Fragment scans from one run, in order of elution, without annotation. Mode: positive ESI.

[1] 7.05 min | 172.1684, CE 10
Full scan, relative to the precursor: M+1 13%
strong (>30%): 172.1669 131.9673 89.9395
medium (5-30%): 112.9551 71.9271 151.9573 134.9381 66.9951 79.9453

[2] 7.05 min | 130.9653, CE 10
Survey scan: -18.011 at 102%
strong (>30%): 80.0504 115.9999

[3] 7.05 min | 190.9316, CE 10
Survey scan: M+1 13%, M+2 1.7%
strong (>30%): 53.0599
medium (5-30%): 135.0412 145.0994 67.0545 117.9999 92.9924 81.1098

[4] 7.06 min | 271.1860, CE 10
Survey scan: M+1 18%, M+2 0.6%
strong (>30%): 271.1853 170.0002 237.7500 267.2124

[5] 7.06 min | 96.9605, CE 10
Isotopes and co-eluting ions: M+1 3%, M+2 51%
strong (>30%): 70.2270 59.3324 64.9725 71.7755 76.7498 83.1880 81.4137

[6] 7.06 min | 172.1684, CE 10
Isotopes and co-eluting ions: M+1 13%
strong (>30%): 172.1658 112.9539 130.1568 60.0751 130.9643 116.1060 71.9267 131.9381 145.0889
medium (5-30%): 106.9291 104.9653 140.0167 146.0935 64.0569 74.8982 89.9394

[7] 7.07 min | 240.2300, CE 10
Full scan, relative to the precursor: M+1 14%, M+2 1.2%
strong (>30%): 240.2307 237.7329
medium (5-30%): 193.2074 173.1666 109.0384 172.1278 225.2485 81.0692 224.0378 73.9950 78.9354 99.0918 189.1579

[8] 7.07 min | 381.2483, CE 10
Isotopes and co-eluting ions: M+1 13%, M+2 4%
strong (>30%): 123.0869 96.0207
medium (5-30%): 282.2328 340.6511 381.2483 227.1284 353.7485 175.0988 86.0466 200.0760
weak (<5%): 248.2850

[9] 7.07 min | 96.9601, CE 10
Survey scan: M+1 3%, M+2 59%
strong (>30%): 63.7250 70.4974 70.9386 59.8649 72.6644 94.9337 50.0395

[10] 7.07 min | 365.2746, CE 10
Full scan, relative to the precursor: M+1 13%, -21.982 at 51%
strong (>30%): 365.2773 308.8535 275.8871
medium (5-30%): 262.2202 193.8163 301.7990 308.2723 264.8628 264.3116 76.9551 179.0604 236.9217 265.2761 307.2619 335.1945 335.8531

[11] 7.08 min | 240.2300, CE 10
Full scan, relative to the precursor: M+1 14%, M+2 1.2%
strong (>30%): 240.2301
medium (5-30%): 77.9842 195.0756 68.9471 84.9058

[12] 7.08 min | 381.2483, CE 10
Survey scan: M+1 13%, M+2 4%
strong (>30%): 381.2472
medium (5-30%): 323.2453 294.3612 174.9954 176.8651 327.0412 147.0842 291.0042 318.3371 63.9799 70.8797 125.9451 147.8475

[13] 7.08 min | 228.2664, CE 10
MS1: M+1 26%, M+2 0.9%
strong (>30%): 228.2630 137.0566 164.0459 126.8535 67.0184 108.8426 113.9580 165.1930

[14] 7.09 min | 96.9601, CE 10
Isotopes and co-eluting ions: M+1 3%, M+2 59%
strong (>30%): 61.2301 54.9378 65.9119 51.5323 68.1358 89.0710 93.6981

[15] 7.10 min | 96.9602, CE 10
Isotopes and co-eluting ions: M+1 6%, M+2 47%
strong (>30%): 59.6664 82.5852 59.6537 51.9102 52.3238 75.5218 82.5620 84.7879 77.2292

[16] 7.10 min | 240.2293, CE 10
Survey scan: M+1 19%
strong (>30%): 75.0382
weak (<5%): 180.9770 93.0709 75.0742 240.2331 192.0227 59.9380 139.8909 75.0966 143.9277 82.9559 195.9093

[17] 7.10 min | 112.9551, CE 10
strong (>30%): 63.6300 57.8034 65.6142 66.1792 82.0191 86.9450

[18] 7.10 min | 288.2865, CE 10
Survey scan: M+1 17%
strong (>30%): 288.2894 271.2751 247.8875 250.8546 157.8931 193.8727 95.9778 141.1672 189.1926 253.9588

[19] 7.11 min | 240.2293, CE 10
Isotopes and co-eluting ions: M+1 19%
strong (>30%): 201.9513 214.8398 81.9738 69.9554 113.0771 185.8437

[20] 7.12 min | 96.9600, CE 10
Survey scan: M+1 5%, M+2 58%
strong (>30%): 80.2410 86.8063
medium (5-30%): 74.1975 69.0153

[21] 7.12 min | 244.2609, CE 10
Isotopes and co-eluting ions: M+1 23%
strong (>30%): 244.2620
medium (5-30%): 233.7569 171.0712 204.0043 230.0130 85.0199 95.0090 179.9212

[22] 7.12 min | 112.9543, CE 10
strong (>30%): 68.3423 90.4381 84.8683 83.6711 50.8923 59.4696 77.4682 107.2947 84.3482

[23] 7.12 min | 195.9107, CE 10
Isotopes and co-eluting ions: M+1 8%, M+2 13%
strong (>30%): 113.9637 115.8723 112.9667 140.9138 137.0970 165.2057 76.9778

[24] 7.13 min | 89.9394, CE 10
strong (>30%): 69.7227 73.2114

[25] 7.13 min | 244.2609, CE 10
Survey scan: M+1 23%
strong (>30%): 244.2592
medium (5-30%): 203.0991 143.0834 80.9847 223.9740 117.0469 154.9242

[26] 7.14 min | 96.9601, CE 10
strong (>30%): 87.0652 60.2616
medium (5-30%): 92.0008 82.2855 89.2237 61.8602 82.0233 65.3366 73.8334

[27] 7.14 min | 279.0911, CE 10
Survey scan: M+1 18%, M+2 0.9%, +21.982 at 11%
strong (>30%): 201.0425 279.0876 236.7502 141.9606 138.0052 202.0520
medium (5-30%): 199.8572 225.8560 202.0171 230.2518 173.0509

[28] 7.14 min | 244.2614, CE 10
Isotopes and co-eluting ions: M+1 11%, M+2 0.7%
strong (>30%): 84.9907
medium (5-30%): 84.0905 229.7684 244.2625 130.9043 226.2513 118.9985
weak (<5%): 112.0975 85.0289 106.0326 124.8317

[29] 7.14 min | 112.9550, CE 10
strong (>30%): 102.1789 53.1905 59.1992 59.4896 78.1402 106.2612

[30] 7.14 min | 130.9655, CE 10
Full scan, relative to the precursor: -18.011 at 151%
strong (>30%): 94.6283 86.3005 91.8729 53.5034 62.2817 90.0150

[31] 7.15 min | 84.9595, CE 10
strong (>30%): 53.8011 65.8109 72.6100

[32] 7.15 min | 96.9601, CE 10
strong (>30%): 78.9596 63.5768 91.8478 66.2584 68.5423

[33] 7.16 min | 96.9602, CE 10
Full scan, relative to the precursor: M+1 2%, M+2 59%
strong (>30%): 72.0074 64.8851 53.9342 65.9566

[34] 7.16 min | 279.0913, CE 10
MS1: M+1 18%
strong (>30%): 279.0895 201.0471
medium (5-30%): 171.8631 149.9040 201.0392 196.9088 174.0543 173.0552 59.9430 200.8666 101.9233 117.0237 263.3005 105.9978 125.1493 164.9235 174.2243

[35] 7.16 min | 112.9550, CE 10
strong (>30%): 68.3010 55.1928 89.0414 72.5472 65.4656

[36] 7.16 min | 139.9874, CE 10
strong (>30%): 98.9621 78.0415 105.8602 123.0034

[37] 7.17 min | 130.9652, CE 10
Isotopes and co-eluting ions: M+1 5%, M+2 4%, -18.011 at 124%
strong (>30%): 61.9298 64.2670 90.7286 54.6541 108.5104 82.6467 93.0223 97.8070

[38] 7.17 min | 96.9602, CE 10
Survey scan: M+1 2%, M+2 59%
strong (>30%): 80.5961 67.6613

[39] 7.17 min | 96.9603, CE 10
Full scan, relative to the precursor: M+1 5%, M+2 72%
strong (>30%): 70.1412 51.9688 64.3507 59.6074 74.9872 50.1899 52.1319 95.0644

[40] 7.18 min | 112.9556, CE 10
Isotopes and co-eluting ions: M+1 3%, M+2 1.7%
strong (>30%): 70.7926
medium (5-30%): 67.5378 67.8151 64.3093 75.7897 61.6987 76.0888 54.0772 108.4337

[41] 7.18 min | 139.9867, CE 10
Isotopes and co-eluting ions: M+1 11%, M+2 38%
strong (>30%): 98.9605 112.7616 73.6060
medium (5-30%): 67.4727 83.8576 62.4838 98.9457 126.7741 72.9105 113.5132

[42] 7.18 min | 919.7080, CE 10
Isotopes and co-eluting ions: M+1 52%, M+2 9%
strong (>30%): 919.7046 253.8897
medium (5-30%): 517.2511 895.6879 70.0124 229.7557 338.7494 373.0395 535.0795 560.2963 658.6715 678.6194 786.4585 290.7793 444.8858 526.5057 556.9871 760.3317 878.3743 894.0304

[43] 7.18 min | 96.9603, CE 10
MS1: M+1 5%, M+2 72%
strong (>30%): 77.9684

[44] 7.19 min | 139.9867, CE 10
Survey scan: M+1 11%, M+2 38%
strong (>30%): 130.8235
medium (5-30%): 133.5328
weak (<5%): 130.8703 67.8619 139.9843

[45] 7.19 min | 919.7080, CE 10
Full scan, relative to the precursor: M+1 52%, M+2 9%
strong (>30%): 919.7096 913.4210
medium (5-30%): 743.3032 344.2198 82.9569 91.0961 273.3387 556.3529 560.1094

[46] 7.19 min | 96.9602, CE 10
strong (>30%): 79.7508 60.5162 89.3475 95.2958 75.6357
medium (5-30%): 82.6062 82.4352

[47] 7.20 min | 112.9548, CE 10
strong (>30%): 97.7517 101.2308 81.0189 51.0888 104.6018

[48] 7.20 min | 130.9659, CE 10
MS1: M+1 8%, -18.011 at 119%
strong (>30%): 70.2883
weak (<5%): 70.3221 51.9398 57.6280 64.3897 66.1801 58.3506 67.8997 94.9514

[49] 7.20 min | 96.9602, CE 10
strong (>30%): 59.1218 64.0639 90.1620 90.4548 58.8315 73.4068

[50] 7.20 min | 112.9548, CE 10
strong (>30%): 66.1792 66.4834 72.8155 80.5613 88.3214 109.5628 60.3240

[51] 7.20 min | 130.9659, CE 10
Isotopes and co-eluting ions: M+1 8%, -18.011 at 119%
strong (>30%): 82.4469 111.8745 124.0188 52.0129 107.6160

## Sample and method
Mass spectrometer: Waters SYNAPT G2-S
